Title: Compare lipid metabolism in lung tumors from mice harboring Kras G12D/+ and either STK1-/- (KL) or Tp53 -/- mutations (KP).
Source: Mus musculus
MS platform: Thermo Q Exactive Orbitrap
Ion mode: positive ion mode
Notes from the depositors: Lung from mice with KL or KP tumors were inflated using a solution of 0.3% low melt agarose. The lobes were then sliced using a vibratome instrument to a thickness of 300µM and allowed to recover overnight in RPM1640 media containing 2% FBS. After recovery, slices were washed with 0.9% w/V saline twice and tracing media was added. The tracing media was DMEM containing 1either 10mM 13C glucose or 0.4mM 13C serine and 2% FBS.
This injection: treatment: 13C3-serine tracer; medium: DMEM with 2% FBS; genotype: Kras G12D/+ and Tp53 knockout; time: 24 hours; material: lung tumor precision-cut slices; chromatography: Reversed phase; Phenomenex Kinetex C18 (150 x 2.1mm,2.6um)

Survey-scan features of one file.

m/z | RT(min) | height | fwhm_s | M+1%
792.567 | 13.27 | 1.0e6 | 25 | -
723.685 | 13.27 | 9.3e5 | 27 | -
942.806 | 13.27 | 8.2e5 | 9 | -
712.579 | 13.27 | 6.3e5 | 4 | -
941.833 | 13.27 | 5.5e5 | 14 | -
874.725 | 13.27 | 5.5e5 | 6 | -
710.572 | 13.27 | 3.3e6 | 13 | -
608.527 | 13.27 | 1.4e6 | 5 | 42
877.725 | 13.27 | 6.8e5 | 9 | -
702.588 | 13.27 | 6.6e5 | 3 | -
894.793 | 13.27 | 5.9e5 | 14 | -
619.530 | 13.28 | 4.4e6 | 5 | 42
641.512 | 13.28 | 3.1e6 | 6 | 41
616.530 | 13.28 | 2.0e6 | 5 | -
775.668 | 13.28 | 1.6e6 | 5 | 57
626.572 | 13.28 | 1.5e6 | 7 | 49
998.808 | 13.28 | 1.2e6 | 11 | -
865.764 | 13.28 | 6.9e5 | 9 | -
591.571 | 13.28 | 6.5e5 | 4 | -
876.872 | 13.28 | 6.0e5 | 6 | -
567.528 | 13.28 | 5.8e5 | 4 | -
917.857 | 13.28 | 5.6e5 | 6 | -
686.572 | 13.29 | 4.9e6 | 13 | 48
913.842 | 13.29 | 2.2e6 | 24 | -
604.602 | 13.29 | 1.8e6 | 5 | -
632.597 | 13.29 | 1.5e6 | 5 | 35
1074.773 | 13.29 | 1.5e6 | 5 | 75
745.622 | 13.29 | 1.2e6 | 5 | -
605.606 | 13.29 | 1.2e6 | 4 | -
846.638 | 13.29 | 8.9e5 | 5 | 69
582.582 | 13.29 | 8.7e5 | 4 | -
564.507 | 13.29 | 8.2e5 | 6 | -
614.587 | 13.29 | 8.1e5 | 5 | -
880.736 | 13.29 | 6.7e5 | 7 | -
782.607 | 13.30 | 5.7e6 | 6 | 43
682.634 | 13.30 | 1.3e6 | 5 | 46
941.803 | 13.30 | 1.0e6 | 24 | -
877.877 | 13.30 | 9.5e5 | 10 | -
540.535 | 13.30 | 5.9e5 | 4 | -
1276.354 | 13.31 | 1.3e6 | 5 | 122
617.533 | 13.31 | 1.1e6 | 5 | -
929.791 | 13.31 | 1.1e6 | 11 | 70
737.580 | 13.31 | 5.6e5 | 5 | -
863.771 | 13.31 | 5.4e5 | 3 | -
718.610 | 13.32 | 2.6e6 | 6 | 57
921.712 | 13.32 | 1.7e6 | 23 | 44
722.681 | 13.32 | 1.6e6 | 24 | -
711.575 | 13.32 | 1.4e6 | 9 | -
828.647 | 13.32 | 8.4e5 | 15 | 72
938.817 | 13.32 | 5.5e5 | 5 | -
832.664 | 13.33 | 3.0e6 | 5 | 46
802.690 | 13.33 | 1.1e6 | 7 | 77
898.654 | 13.33 | 6.6e5 | 14 | -
1574.330 | 13.34 | 1.6e6 | 3 | 96
648.629 | 13.34 | 1.6e6 | 5 | 60
793.674 | 13.35 | 5.1e6 | 6 | 55
630.618 | 13.35 | 2.3e6 | 6 | 44
672.555 | 13.35 | 6.9e5 | 6 | -
850.669 | 13.36 | 1.5e6 | 6 | 48
771.638 | 13.37 | 5.8e6 | 7 | 53
1600.346 | 13.37 | 5.1e6 | 5 | 94
756.590 | 13.37 | 2.8e6 | 14 | -
818.700 | 13.37 | 1.5e6 | 6 | -
669.545 | 13.37 | 8.5e5 | 12 | -
758.595 | 13.37 | 5.5e5 | 7 | -
748.586 | 13.38 | 1.9e6 | 6 | 52
1635.419 | 13.38 | 1.2e6 | 4 | 78
802.532 | 13.38 | 6.9e5 | 7 | -
552.571 | 13.38 | 6.5e5 | 7 | -
825.073 | 13.38 | 5.9e5 | 7 | -
1593.267 | 13.39 | 9.0e5 | 5 | 92
844.723 | 13.40 | 1.3e6 | 8 | 75
785.652 | 13.40 | 6.1e5 | 12 | -
851.641 | 13.41 | 1.7e6 | 10 | 86
821.734 | 13.41 | 1.1e6 | 8 | -
1649.347 | 13.41 | 8.1e5 | 5 | -
1603.307 | 13.41 | 7.1e5 | 4 | 87
520.508 | 13.41 | 6.0e5 | 4 | -
838.677 | 13.42 | 1.1e6 | 10 | -
825.748 | 13.42 | 1.1e6 | 9 | -
600.520 | 13.42 | 9.5e5 | 12 | -
824.615 | 13.43 | 2.8e6 | 8 | 67
799.640 | 13.43 | 9.4e5 | 16 | -
757.594 | 13.44 | 1.8e6 | 12 | -
725.701 | 13.44 | 7.7e5 | 28 | -
931.853 | 13.44 | 5.5e5 | 5 | -
848.651 | 13.45 | 1.9e6 | 7 | 55
608.625 | 13.46 | 1.7e6 | 5 | -
873.641 | 13.46 | 9.1e5 | 7 | -
792.567 | 13.46 | 8.1e5 | 38 | -
927.764 | 13.46 | 6.4e5 | 8 | -
1001.839 | 13.46 | 5.7e5 | 4 | -
852.745 | 13.46 | 5.6e5 | 7 | -
794.605 | 13.47 | 6.3e5 | 8 | -
888.647 | 13.47 | 5.9e5 | 7 | -
942.806 | 13.47 | 5.8e5 | 8 | -
626.635 | 13.48 | 2.2e6 | 5 | -
649.623 | 13.48 | 1.1e6 | 6 | -
758.605 | 13.48 | 1.1e6 | 7 | -
648.556 | 13.48 | 9.2e5 | 6 | -
910.820 | 13.48 | 8.9e5 | 3 | -
629.588 | 13.48 | 5.8e5 | 9 | -
905.738 | 13.48 | 5.4e6 | 11 | -
920.709 | 13.48 | 2.8e6 | 23 | -
806.608 | 13.48 | 2.4e6 | 8 | 69
915.850 | 13.48 | 1.4e6 | 15 | -
907.794 | 13.48 | 7.1e5 | 57 | -
667.527 | 13.48 | 6.6e5 | 17 | -
939.795 | 13.48 | 5.4e5 | 10 | -
861.764 | 13.49 | 6.0e6 | 15 | -
906.821 | 13.49 | 3.2e6 | 17 | -
918.704 | 13.49 | 1.3e6 | 13 | -
806.762 | 13.49 | 1.2e6 | 18 | 62
930.793 | 13.49 | 8.7e5 | 5 | -
882.752 | 13.49 | 7.3e5 | 10 | 88
796.666 | 13.49 | 6.8e5 | 10 | -
648.619 | 13.49 | 6.1e5 | 4 | -
963.887 | 13.49 | 5.5e5 | 6 | -
800.653 | 13.50 | 4.9e6 | 12 | -
774.601 | 13.50 | 4.6e6 | 8 | 43
1160.003 | 13.50 | 2.2e6 | 4 | 72
892.816 | 13.50 | 1.9e6 | 18 | -
624.556 | 13.50 | 1.5e6 | 7 | 45
1424.248 | 13.50 | 8.7e5 | 6 | 79
941.831 | 13.50 | 6.0e5 | 3 | -
890.809 | 13.51 | 2.2e6 | 17 | -
607.470 | 13.51 | 1.4e6 | 6 | 41
589.519 | 13.51 | 7.7e5 | 7 | -
808.614 | 13.51 | 6.4e5 | 5 | -
894.793 | 13.51 | 6.1e5 | 13 | -
782.607 | 13.52 | 2.9e6 | 11 | -
914.848 | 13.52 | 1.3e6 | 39 | -
1732.534 | 13.52 | 5.6e5 | 9 | 112
869.849 | 13.53 | 2.7e6 | 15 | -
509.493 | 13.53 | 2.0e6 | 6 | 41
527.504 | 13.53 | 1.3e6 | 6 | -
881.890 | 13.53 | 9.5e5 | 13 | -
625.632 | 13.53 | 6.9e5 | 5 | -
1427.259 | 13.53 | 6.2e5 | 5 | 79
895.816 | 13.53 | 6.1e5 | 3 | -
786.682 | 13.54 | 5.2e6 | 5 | 62
871.715 | 13.54 | 1.8e6 | 16 | -
838.632 | 13.54 | 1.3e6 | 11 | -
544.530 | 13.54 | 7.9e5 | 6 | -
908.829 | 13.54 | 6.4e5 | 18 | -
759.609 | 13.54 | 5.5e5 | 8 | -
976.834 | 13.55 | 3.5e6 | 36 | -
891.811 | 13.55 | 3.4e6 | 20 | -
818.685 | 13.55 | 2.0e6 | 5 | 75
871.856 | 13.55 | 1.9e6 | 15 | 78
917.859 | 13.55 | 7.7e5 | 16 | -
913.788 | 13.55 | 7.2e5 | 13 | -
797.652 | 13.55 | 6.4e5 | 9 | -
725.397 | 13.55 | 5.3e6 | 6 | 32
866.839 | 13.55 | 4.1e6 | 20 | -
862.768 | 13.55 | 3.6e6 | 13 | 35
801.658 | 13.55 | 2.5e6 | 12 | 32
917.701 | 13.55 | 2.0e6 | 14 | -
712.588 | 13.55 | 1.3e6 | 14 | 53
934.813 | 13.55 | 1.1e6 | 10 | -
938.794 | 13.55 | 8.4e5 | 15 | -
624.629 | 13.55 | 6.1e5 | 5 | -
859.816 | 13.56 | 4.4e6 | 21 | 81
867.843 | 13.56 | 4.4e6 | 19 | -
642.580 | 13.56 | 1.1e6 | 7 | -
893.818 | 13.56 | 7.4e5 | 31 | -
1003.844 | 13.56 | 6.1e5 | 17 | -
1688.556 | 13.56 | 5.9e5 | 9 | -
808.666 | 13.56 | 5.7e5 | 2 | -
855.741 | 13.57 | 5.2e6 | 23 | 56
911.779 | 13.57 | 2.7e6 | 29 | 55
875.870 | 13.57 | 2.2e6 | 15 | -
961.797 | 13.57 | 1.1e6 | 16 | -
911.839 | 13.57 | 1.0e6 | 8 | -
909.832 | 13.57 | 9.8e5 | 11 | -
579.582 | 13.57 | 9.3e5 | 7 | -
1050.773 | 13.57 | 9.3e5 | 5 | -
958.786 | 13.57 | 6.8e5 | 10 | -
974.750 | 13.58 | 4.2e6 | 6 | 56
862.686 | 13.58 | 2.5e6 | 8 | -
977.837 | 13.58 | 2.3e6 | 35 | -
668.655 | 13.58 | 1.7e6 | 6 | 43
877.877 | 13.58 | 1.6e6 | 20 | -
874.867 | 13.58 | 1.3e6 | 14 | -
870.854 | 13.58 | 1.3e6 | 18 | -
963.887 | 13.58 | 9.2e5 | 15 | -
935.817 | 13.58 | 8.9e5 | 15 | -
852.691 | 13.58 | 7.4e5 | 6 | -
884.771 | 13.58 | 5.7e5 | 9 | -
660.614 | 13.58 | 5.6e5 | 4 | -
908.769 | 13.59 | 2.8e6 | 27 | -
877.806 | 13.59 | 9.9e5 | 6 | -
787.605 | 13.59 | 9.8e5 | 20 | -
794.643 | 13.59 | 9.6e5 | 9 | -
895.817 | 13.59 | 5.6e5 | 15 | -
880.797 | 13.60 | 7.7e5 | 25 | -
650.644 | 13.60 | 7.2e5 | 7 | -
682.649 | 13.60 | 6.9e5 | 14 | -
652.651 | 13.60 | 6.5e5 | 6 | -
800.617 | 13.61 | 4.0e6 | 8 | 57
